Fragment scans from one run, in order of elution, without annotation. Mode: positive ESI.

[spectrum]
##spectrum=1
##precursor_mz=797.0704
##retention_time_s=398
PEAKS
184.0738|100
185.0772|26
186.0798|10
782.5718|6
783.5742|5
797.0633|13

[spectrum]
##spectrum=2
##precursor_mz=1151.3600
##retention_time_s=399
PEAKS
184.0719|7
723.4985|14
760.5834|89
761.5831|13
782.5629|100
783.5556|7
1151.3667|42

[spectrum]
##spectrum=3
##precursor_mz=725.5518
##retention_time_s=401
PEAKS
203.1794|5
266.2855|5
361.2740|80
362.2771|100
364.2608|61
365.2646|47
484.2841|6
485.2860|10
584.5106|58
707.5176|11

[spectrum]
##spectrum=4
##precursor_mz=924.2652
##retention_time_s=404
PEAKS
281.0527|5
341.0185|13
355.0692|27
371.1041|24
429.0875|21
445.1191|17
503.1047|5
519.1390|7
889.2291|13
924.2669|100

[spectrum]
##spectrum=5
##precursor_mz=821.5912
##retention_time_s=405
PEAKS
184.0735|100
185.0752|12
649.5167|9
773.5040|5
810.5972|62
811.6022|9
812.6185|4
813.6028|4

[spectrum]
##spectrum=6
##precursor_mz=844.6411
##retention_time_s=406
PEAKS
184.0738|14
786.6001|100
844.6386|28

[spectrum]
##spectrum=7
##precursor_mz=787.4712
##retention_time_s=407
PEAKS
124.9999|9
184.0724|100
185.0750|39
785.0893|14

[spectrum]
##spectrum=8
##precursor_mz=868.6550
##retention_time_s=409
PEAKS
184.0727|13
810.5995|100

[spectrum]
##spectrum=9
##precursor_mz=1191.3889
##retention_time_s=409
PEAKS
184.0732|11
749.5084|4
786.5988|100
787.5983|40
788.6053|10
808.5800|50
809.5840|47
810.5959|42
1191.3831|31

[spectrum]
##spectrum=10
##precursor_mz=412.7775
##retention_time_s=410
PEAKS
319.1935|100
323.2294|10
412.7767|34

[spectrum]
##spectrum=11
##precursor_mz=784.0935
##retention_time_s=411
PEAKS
184.0733|100
185.0766|7

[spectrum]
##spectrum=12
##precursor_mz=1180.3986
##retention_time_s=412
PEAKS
184.0729|12
742.5732|6
782.5674|7
786.5966|100
787.5991|87
788.5999|22
796.5981|4
808.5806|17
809.5817|8
810.5613|5

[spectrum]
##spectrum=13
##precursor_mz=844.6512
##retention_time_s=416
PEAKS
184.0728|16
786.5977|100

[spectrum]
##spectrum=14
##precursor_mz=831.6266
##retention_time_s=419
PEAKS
184.0735|48
185.0777|13
506.3622|73
528.3440|100
603.5320|29
629.5485|27
689.4532|45
744.5610|20
791.4836|17
812.5999|14

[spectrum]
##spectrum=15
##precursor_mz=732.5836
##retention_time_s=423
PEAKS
184.0737|16
591.5327|48
732.5797|100

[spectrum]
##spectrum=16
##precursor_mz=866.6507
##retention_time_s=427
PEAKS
184.0726|13
725.5110|3
784.5759|17
784.6328|2
808.6202|4
810.5994|46
866.6584|100

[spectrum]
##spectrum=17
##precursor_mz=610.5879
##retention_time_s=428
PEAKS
59.0636|16
311.2651|3
312.2643|4
338.2762|5
339.2728|4
534.5157|6
574.4822|3
575.4915|58
593.5132|4
610.5872|100

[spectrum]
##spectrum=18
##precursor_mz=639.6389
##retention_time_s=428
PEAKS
88.1138|36
264.2737|7
311.2917|2
510.2147|2
510.2912|2
534.5256|11
552.5363|11
622.3093|7
622.4136|5
639.6353|100

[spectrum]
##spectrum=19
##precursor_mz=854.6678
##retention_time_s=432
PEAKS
184.0731|12
753.5610|6
796.6215|100
854.6685|32

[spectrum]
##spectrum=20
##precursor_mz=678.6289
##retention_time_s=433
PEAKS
133.0875|3
177.1077|3
184.0718|3
283.1745|18
309.2736|3
479.3908|4
580.5367|29
643.5308|7
661.4325|3
678.6250|100

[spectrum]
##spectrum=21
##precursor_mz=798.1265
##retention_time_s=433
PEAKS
184.0729|100
185.0746|6
624.5757|8
748.5558|5
785.6525|26
788.6151|29
789.6176|6
798.1180|6

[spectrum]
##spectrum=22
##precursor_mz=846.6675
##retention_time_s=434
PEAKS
184.0734|20
788.6142|100

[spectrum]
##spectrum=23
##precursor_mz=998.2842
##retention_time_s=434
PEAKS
281.0504|8
341.0210|8
355.0703|19
371.1016|20
429.0891|16
445.1221|12
503.1104|5
519.1359|5
963.2540|9
998.2820|100

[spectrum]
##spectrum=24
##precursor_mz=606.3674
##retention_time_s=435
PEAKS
223.0521|41
224.0554|22
271.2059|33
272.2096|43
279.1149|100
280.1180|85
335.1776|63
336.1811|82
494.1941|20
550.2560|33

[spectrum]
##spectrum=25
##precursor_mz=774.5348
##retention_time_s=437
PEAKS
184.0736|100
185.0764|12
731.5004|12
774.5327|50

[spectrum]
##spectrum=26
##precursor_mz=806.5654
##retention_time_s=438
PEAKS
184.0732|16
262.2506|1
389.2957|1
623.4991|2
626.5825|3
665.5836|4
747.4979|1
771.6066|1
806.5690|100

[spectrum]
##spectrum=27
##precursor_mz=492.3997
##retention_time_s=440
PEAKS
100.1134|9
102.1286|100
149.0271|7
251.0447|9
307.1030|14
363.1654|22
363.1797|6
419.2355|21
475.3009|36
492.4071|59

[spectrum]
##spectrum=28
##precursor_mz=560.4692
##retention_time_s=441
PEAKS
285.2481|5
287.2433|5
313.2676|5
523.4725|4
524.4644|5
525.4735|100
543.4200|8

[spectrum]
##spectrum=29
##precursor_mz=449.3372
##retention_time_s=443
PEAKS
59.0635|67
162.9438|4
250.2528|3
410.3041|5
419.3089|42
449.3362|100

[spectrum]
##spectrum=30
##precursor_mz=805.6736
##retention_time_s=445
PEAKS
184.0732|18
622.6111|1
664.5689|1
746.6000|3
747.6099|4
749.5282|1
773.6469|1
774.6582|1
796.6384|1
805.6721|100

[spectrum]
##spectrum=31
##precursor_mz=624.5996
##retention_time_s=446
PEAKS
59.0630|13
327.2539|20
327.2947|5
379.2944|10
435.3462|6
463.3778|15
589.5007|64
589.5468|10
607.5165|11
624.5996|100

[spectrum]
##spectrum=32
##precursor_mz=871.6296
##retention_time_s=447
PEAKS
184.0728|4
219.1749|2
688.5679|2
784.5903|3
811.5458|2
812.5608|11
812.6102|1
813.6222|11
813.6763|15
871.6307|100

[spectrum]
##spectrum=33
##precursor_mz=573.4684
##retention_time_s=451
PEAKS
59.0626|27
299.2596|12
300.2651|4
313.2635|12
314.2749|4
538.4769|23
538.5031|40
573.4615|100

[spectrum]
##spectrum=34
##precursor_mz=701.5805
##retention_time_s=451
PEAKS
59.0628|78
184.0726|76
524.4732|17
579.5258|18
581.5333|40
603.5071|9
603.5331|18
616.4709|27
616.4975|100

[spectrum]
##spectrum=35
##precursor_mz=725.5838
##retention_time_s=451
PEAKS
59.0639|6
552.3261|7
553.3425|8
596.3563|7
608.3909|12
609.3905|26
652.4258|13
665.4580|100
666.4769|13
708.4658|10

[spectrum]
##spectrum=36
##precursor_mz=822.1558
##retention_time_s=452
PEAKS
184.0729|4
638.5795|68
639.5853|30
762.5721|100
763.5807|58
820.0430|5

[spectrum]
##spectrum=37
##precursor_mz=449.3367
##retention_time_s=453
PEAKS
59.0630|68
162.9501|7
410.2977|3
419.3081|30
419.8000|8
449.3385|100

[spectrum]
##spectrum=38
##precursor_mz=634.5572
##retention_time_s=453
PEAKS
269.2263|8
287.2374|15
313.2744|67
361.2730|10
599.5036|100
617.5138|54

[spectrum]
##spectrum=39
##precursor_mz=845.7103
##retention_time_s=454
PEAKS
184.0735|19
787.6694|100
845.7122|21

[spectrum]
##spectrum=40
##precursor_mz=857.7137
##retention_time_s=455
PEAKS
184.0741|19
799.6693|100
857.7032|51

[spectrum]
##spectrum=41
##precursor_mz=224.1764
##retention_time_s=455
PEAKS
99.0613|2
102.9664|8
119.9807|3
122.9424|8
140.0811|18
140.1206|9
164.1153|17
182.1263|40
224.1771|100

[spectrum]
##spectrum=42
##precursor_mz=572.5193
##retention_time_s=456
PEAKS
285.2407|8
299.2562|17
313.2694|15
537.4893|100
555.4176|5
555.5007|5
572.5140|28

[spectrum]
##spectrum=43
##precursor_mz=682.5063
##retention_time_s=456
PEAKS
496.2650|9
497.2670|11
552.3266|10
553.3306|15
608.3868|5
609.3931|19
647.5179|5
665.4579|100

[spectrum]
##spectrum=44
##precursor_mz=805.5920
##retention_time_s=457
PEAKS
143.1535|6
184.0710|2
385.2765|14
386.2806|14
420.3203|8
421.3242|9
664.5724|10
787.6423|3
787.6675|2
805.5928|100

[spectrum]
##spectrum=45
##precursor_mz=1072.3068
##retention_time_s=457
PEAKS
281.0513|6
341.0174|5
355.0695|18
371.1016|18
429.0868|11
445.1186|13
503.1082|5
519.1459|2
1037.2651|11
1072.3022|100

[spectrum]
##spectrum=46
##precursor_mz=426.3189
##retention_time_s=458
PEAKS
118.9241|3
162.9507|20
184.0716|3
222.0220|7
264.2714|18
285.1942|2
307.2087|7
409.2858|3
417.3090|21
426.3210|100

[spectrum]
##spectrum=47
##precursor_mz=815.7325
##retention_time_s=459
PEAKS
184.0735|100
185.0767|39
186.0780|15
797.6786|10
813.0858|4

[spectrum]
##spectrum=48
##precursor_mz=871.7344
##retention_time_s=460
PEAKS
184.0737|17
813.6845|100
871.7363|16

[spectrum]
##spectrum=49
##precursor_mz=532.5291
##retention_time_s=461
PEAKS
89.0618|7
143.0169|26
151.0966|42
329.2152|30
333.2998|4
515.3641|6
515.4130|100
532.5308|87

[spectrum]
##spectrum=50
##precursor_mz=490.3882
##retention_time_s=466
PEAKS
100.1131|100
279.2276|26

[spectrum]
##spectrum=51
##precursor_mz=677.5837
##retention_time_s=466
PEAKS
59.0637|25
579.5277|100
579.5670|5
677.5826|91

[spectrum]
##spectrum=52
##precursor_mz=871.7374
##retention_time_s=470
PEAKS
184.0735|16
813.6822|100
871.7427|26

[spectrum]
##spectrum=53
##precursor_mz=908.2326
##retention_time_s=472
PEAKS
281.0503|11
341.0143|12
355.0707|21
371.1030|25
429.0886|11
445.1240|13
764.5911|6
823.6679|14
850.6645|54
908.2327|100

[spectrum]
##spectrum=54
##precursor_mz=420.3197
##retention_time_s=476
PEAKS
162.9448|18
250.2511|9
264.2664|15
312.9968|16
325.0347|28
325.0483|7
385.3502|6
402.1817|7
411.3228|16
420.3208|100

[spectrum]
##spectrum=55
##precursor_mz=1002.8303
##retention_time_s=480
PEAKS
149.0247|12
279.1610|11
313.2772|8
339.2903|5
391.2849|100
577.5217|80
612.5551|40
623.5197|5
942.6339|6
1002.8406|17

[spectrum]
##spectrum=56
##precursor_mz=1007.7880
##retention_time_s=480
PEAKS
413.2665|64
617.5121|100
1007.7841|68

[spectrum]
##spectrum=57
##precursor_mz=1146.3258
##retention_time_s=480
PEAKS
281.0517|4
341.0180|4
355.0710|15
371.1017|14
429.0901|12
445.1214|10
503.1063|4
519.1371|2
1111.2847|13
1146.3259|100

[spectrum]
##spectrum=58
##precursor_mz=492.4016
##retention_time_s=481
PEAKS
102.1282|100
363.1714|7
419.2295|4
475.2985|10
492.4007|47

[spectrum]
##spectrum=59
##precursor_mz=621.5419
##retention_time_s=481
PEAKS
262.2523|21
263.2567|16
339.2888|40
585.5811|11
603.5302|36
603.5881|100
621.5400|67

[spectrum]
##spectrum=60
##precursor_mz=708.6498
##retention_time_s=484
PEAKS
88.1139|63
495.2596|3
551.3328|3
593.5421|4
603.5949|4
607.3785|3
663.4553|11
667.2357|3
708.6483|100

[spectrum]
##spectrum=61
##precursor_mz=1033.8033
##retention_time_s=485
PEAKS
413.2665|32
643.5258|100
1033.7966|43

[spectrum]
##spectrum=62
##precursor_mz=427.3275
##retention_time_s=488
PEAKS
102.1243|2
162.9378|2
162.9489|10
184.0759|5
222.0212|19
264.2692|17
344.1581|4
406.3351|2
418.3193|37
427.3254|100

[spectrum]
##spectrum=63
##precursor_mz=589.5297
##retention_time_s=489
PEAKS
59.0638|32
589.5280|100

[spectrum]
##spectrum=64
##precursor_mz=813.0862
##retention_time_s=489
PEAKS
184.0726|100
264.2672|10
265.2734|13
632.6672|21

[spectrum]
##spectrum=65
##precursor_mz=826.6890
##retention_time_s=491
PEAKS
184.0735|41
436.3405|5
654.6124|13
778.6055|31
815.6974|100

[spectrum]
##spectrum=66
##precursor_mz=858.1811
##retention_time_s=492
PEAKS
184.0725|27
654.6259|7
778.6056|24
779.6105|7
815.7020|58
837.6865|100
838.6674|15
838.6957|9
841.6154|22
858.1844|8

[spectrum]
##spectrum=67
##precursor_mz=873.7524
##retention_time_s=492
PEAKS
184.0734|18
815.6983|100

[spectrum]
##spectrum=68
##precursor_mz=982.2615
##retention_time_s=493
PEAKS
281.0510|4
297.0836|2
341.0193|5
355.0698|17
371.1011|20
429.0880|8
445.1216|11
503.1048|2
519.1348|3
982.2558|100

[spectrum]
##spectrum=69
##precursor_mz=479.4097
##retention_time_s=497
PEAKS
88.1133|100
89.1165|21

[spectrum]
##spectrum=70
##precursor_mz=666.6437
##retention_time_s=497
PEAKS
337.2691|7
369.3488|18
630.6024|7
631.5608|52
648.5802|4
648.6295|34
649.5539|4
649.5776|6
649.6334|5
666.6360|100

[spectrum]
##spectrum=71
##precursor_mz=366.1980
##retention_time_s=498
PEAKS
88.1137|49
201.0457|11
279.0936|100
281.1707|4

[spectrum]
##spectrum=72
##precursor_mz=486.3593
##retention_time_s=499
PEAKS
59.0597|7
88.1141|100
399.2398|20
427.3293|39

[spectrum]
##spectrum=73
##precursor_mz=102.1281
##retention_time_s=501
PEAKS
58.0679|9
60.0478|46
60.0846|28
74.0982|6
102.1295|100

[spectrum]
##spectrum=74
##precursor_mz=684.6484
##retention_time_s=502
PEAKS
88.0803|1
88.1134|13
280.2680|2
281.2527|2
334.2968|1
422.3860|2
648.6260|8
666.6370|23
667.4695|1
684.6447|100

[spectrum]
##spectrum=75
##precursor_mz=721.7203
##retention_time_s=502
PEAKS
264.2697|29
369.3519|20
370.3586|22
580.5381|26
604.5989|100
620.5220|11
622.6182|23
630.6218|15
661.5009|22
721.7167|78

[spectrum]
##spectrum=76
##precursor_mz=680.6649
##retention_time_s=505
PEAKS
59.0634|14
381.3002|24
383.3159|16
463.3788|11
519.4411|10
547.4719|6
603.5350|7
607.3854|7
663.4518|20
680.6657|100

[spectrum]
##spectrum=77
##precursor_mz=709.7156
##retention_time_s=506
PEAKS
88.1134|34
264.2705|4
604.6040|16
622.6169|7
709.7192|100

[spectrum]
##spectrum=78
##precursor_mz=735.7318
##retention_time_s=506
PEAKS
88.1134|31
264.2689|3
612.6128|2
630.6165|19
648.6289|9
735.7352|100

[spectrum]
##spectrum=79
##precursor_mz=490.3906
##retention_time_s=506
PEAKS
83.0872|8
88.1169|4
100.1133|54
149.0213|4
473.3408|17
490.3889|100

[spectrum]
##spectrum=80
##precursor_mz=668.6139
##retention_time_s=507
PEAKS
339.2934|5
340.2862|6
341.2979|6
368.3244|5
369.3249|8
369.3484|4
605.6031|14
623.6082|7
633.5719|28
668.6159|100

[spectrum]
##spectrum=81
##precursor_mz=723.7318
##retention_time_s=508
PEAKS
102.1295|12
301.2192|4
319.2249|11
320.2284|9
369.3514|79
370.3538|100
663.4540|5
688.5718|21
723.7296|31

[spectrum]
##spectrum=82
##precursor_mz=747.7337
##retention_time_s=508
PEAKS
264.2702|32
369.3532|65
370.3553|63
612.6038|35
630.5934|34
630.6179|100
648.6318|70
687.5121|40
687.5928|77
712.5829|28

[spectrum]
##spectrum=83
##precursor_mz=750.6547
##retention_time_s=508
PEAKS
88.1135|26
102.1280|1
243.2111|1
301.2135|1
369.3540|10
547.4726|3
575.5026|1
733.6049|1
750.6436|100

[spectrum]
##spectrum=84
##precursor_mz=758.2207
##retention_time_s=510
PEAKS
147.0659|2
207.0332|2
221.0844|5
281.0516|21
341.0189|10
355.0707|6
415.0362|8
429.0891|11
503.1083|16
758.2211|100

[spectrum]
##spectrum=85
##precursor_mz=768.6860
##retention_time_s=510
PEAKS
88.1132|20
184.0729|3
282.2783|4
369.3520|2
389.3052|5
579.5251|2
627.5406|3
750.5740|2
766.2335|1
768.6818|100

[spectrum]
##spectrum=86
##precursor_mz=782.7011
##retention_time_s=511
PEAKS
102.1285|23
184.0735|100
282.2794|10
495.4401|7
496.3428|6
599.4984|8
723.4826|9
723.5077|11
746.5955|8
765.5369|15

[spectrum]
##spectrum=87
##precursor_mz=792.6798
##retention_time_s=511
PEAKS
88.1145|7
310.3080|5
385.2827|3
491.3680|9
493.3916|17
495.4061|4
519.4045|11
577.5165|8
603.5333|9
792.6731|100

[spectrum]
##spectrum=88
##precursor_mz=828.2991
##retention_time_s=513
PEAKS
88.1141|25
184.0738|30
437.1785|9
489.3482|9
647.6699|14
648.6580|27
768.5813|100
810.7060|26
811.7020|16
828.2886|58

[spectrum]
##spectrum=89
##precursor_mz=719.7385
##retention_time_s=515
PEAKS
88.1130|31
333.2009|10
370.3597|9
575.4400|12
589.4476|6
604.5504|9
618.6147|10
632.6336|18
702.5661|10
719.7383|100

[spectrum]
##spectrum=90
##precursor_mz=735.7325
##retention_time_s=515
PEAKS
88.1136|19
262.2550|2
339.2913|3
369.3468|2
618.6127|7
630.6215|13
636.6188|4
648.6259|4
718.5142|2
735.7305|100

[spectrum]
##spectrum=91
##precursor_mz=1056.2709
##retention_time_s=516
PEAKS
266.9984|1
281.0516|3
341.0186|4
355.0699|12
371.1003|16
429.0897|9
445.1208|11
503.1028|2
519.1401|2
1056.2737|100

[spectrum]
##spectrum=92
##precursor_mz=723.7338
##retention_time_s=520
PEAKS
88.1134|35
250.2545|2
264.2669|3
369.3512|29
370.3549|33
618.6160|18
636.6274|8
688.5657|5
706.5901|3
723.7336|100

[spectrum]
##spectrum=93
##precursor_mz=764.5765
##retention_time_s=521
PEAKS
59.0635|5
102.1279|5
579.5324|42
704.5757|2
764.5795|100

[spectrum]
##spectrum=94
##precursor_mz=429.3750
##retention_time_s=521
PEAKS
88.1131|9
89.1186|8
102.1314|7
137.0990|6
149.0952|4
163.1105|13
165.0900|27
191.1111|7
205.1216|10
429.3703|100

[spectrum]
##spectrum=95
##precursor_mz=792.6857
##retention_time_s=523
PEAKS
88.1132|16
184.0747|1
308.2962|2
387.2881|1
607.5670|1
651.5175|2
792.6822|100

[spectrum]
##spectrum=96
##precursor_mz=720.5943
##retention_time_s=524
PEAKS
317.2103|11
335.2181|12
369.3526|100
370.3580|5
461.3662|5
579.5326|30
605.5488|5
702.6682|5
703.5632|16
720.6014|57

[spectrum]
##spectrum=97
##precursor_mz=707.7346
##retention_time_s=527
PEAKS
59.0640|5
88.1137|34
369.3452|5
602.6213|4
620.6349|11
644.6351|10
648.5537|3
672.5747|3
672.6003|11
707.7359|100

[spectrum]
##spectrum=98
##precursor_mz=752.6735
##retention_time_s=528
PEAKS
88.1136|29
102.1292|4
361.2757|1
479.3558|1
521.4595|1
549.4882|9
577.5210|1
611.5406|2
717.5975|3
752.6699|100

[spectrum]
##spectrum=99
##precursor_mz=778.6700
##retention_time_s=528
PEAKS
88.1132|18
221.0478|6
461.2931|3
473.3304|9
519.4387|2
547.4707|5
725.6074|2
743.6207|36
761.6287|4
778.6744|100

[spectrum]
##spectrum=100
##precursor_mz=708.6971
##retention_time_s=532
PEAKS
59.0632|17
409.3309|14
411.3469|26
435.3456|24
463.3790|5
547.4708|5
575.5001|27
603.5341|6
632.6327|5
708.6923|100

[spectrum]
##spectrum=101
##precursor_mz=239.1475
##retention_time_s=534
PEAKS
59.0524|25
105.0320|49
127.0456|51
154.0999|33
155.0434|50
163.0780|100
170.0765|42
180.9799|90
197.1392|52
222.1646|32

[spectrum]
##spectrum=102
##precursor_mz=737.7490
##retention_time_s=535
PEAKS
88.1135|29
264.2706|3
550.4819|1
579.5365|4
614.6220|1
632.6339|18
650.6442|9
702.5849|5
720.5964|2
737.7474|100

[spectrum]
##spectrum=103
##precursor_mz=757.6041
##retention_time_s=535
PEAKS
59.0644|7
184.0729|28
282.2800|30
361.2616|7
672.6234|100
675.5667|7
675.6071|9
695.6185|12
725.5350|10
740.5106|22

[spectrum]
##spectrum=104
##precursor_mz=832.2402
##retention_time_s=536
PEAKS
221.0838|7
266.9980|2
281.0512|12
341.0171|5
355.0698|34
415.0376|4
429.0877|7
503.1069|7
577.1245|3
832.2386|100

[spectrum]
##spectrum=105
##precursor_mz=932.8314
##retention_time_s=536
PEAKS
88.1129|18
493.3894|32
533.4216|61
603.5326|100
613.4764|19
615.4951|91
633.5037|30
879.7385|33
897.7529|96
915.7365|13

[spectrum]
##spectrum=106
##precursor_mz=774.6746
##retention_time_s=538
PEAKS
88.1135|15
184.0727|7
369.3477|3
445.2015|2
575.5128|2
731.4915|1
756.5458|3
756.5698|2
772.0988|2
774.6631|100

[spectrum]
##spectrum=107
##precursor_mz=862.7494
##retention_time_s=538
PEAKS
261.2220|5
545.4569|7
549.4863|26
571.4681|19
573.4866|12
575.5001|5
599.5020|7
809.6992|10
827.7101|100
862.7430|69

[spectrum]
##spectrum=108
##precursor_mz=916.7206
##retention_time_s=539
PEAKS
573.4905|8
575.5056|17
597.4855|16
599.4927|17
600.5079|12
601.5074|9
821.4806|20
853.7236|74
881.7465|100
898.7820|10

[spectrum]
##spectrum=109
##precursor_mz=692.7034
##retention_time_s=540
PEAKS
59.0630|10
264.1728|8
369.3526|11
403.2330|5
605.5563|5
657.5831|13
675.6653|5
686.6329|14
686.6574|5
692.6993|100

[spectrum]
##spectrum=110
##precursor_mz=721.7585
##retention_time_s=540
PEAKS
59.0637|53
88.1142|44
369.3492|16
370.3529|19
397.2709|17
580.5338|12
634.6565|14
686.6160|31
704.5938|8
721.7575|100

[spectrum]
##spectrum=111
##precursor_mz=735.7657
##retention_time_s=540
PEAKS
436.3551|21
437.3635|19
438.3640|38
461.3600|19
462.3667|39
548.4730|20
575.5016|27
576.5063|100
634.6488|23
735.7632|23

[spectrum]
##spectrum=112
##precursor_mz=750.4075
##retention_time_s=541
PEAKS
88.1127|21
709.3766|100
750.4028|16

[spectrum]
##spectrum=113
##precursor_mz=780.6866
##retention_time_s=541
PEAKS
102.1291|20
184.0770|18
223.0432|7
475.3386|9
575.5128|12
597.4781|31
721.4753|55
727.6084|10
744.4581|13
745.6196|100

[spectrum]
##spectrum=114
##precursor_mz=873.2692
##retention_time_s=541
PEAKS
59.0639|7
184.0703|7
184.0809|2
575.4828|3
576.4922|3
599.5108|6
786.5953|32
855.6989|14
855.7358|13
873.2684|100

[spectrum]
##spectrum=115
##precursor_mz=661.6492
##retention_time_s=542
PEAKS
346.3394|7
360.3511|6
626.6105|100
661.6574|13

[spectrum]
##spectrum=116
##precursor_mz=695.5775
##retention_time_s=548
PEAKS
309.2415|4
327.2476|7
369.3513|19
580.5356|78
695.5840|100

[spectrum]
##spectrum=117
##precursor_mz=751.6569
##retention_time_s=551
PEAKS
59.0635|7
88.1129|11
89.1186|5
365.1590|12
369.3325|4
383.1636|11
523.3747|5
545.4589|5
749.1539|4
751.6594|100

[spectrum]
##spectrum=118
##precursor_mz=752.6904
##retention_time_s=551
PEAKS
74.0990|1
88.1134|21
369.3477|1
752.6830|100

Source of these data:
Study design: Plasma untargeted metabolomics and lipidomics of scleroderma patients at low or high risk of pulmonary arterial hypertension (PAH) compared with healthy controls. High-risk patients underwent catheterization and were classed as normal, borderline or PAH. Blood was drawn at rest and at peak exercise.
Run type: pooled QC
Method: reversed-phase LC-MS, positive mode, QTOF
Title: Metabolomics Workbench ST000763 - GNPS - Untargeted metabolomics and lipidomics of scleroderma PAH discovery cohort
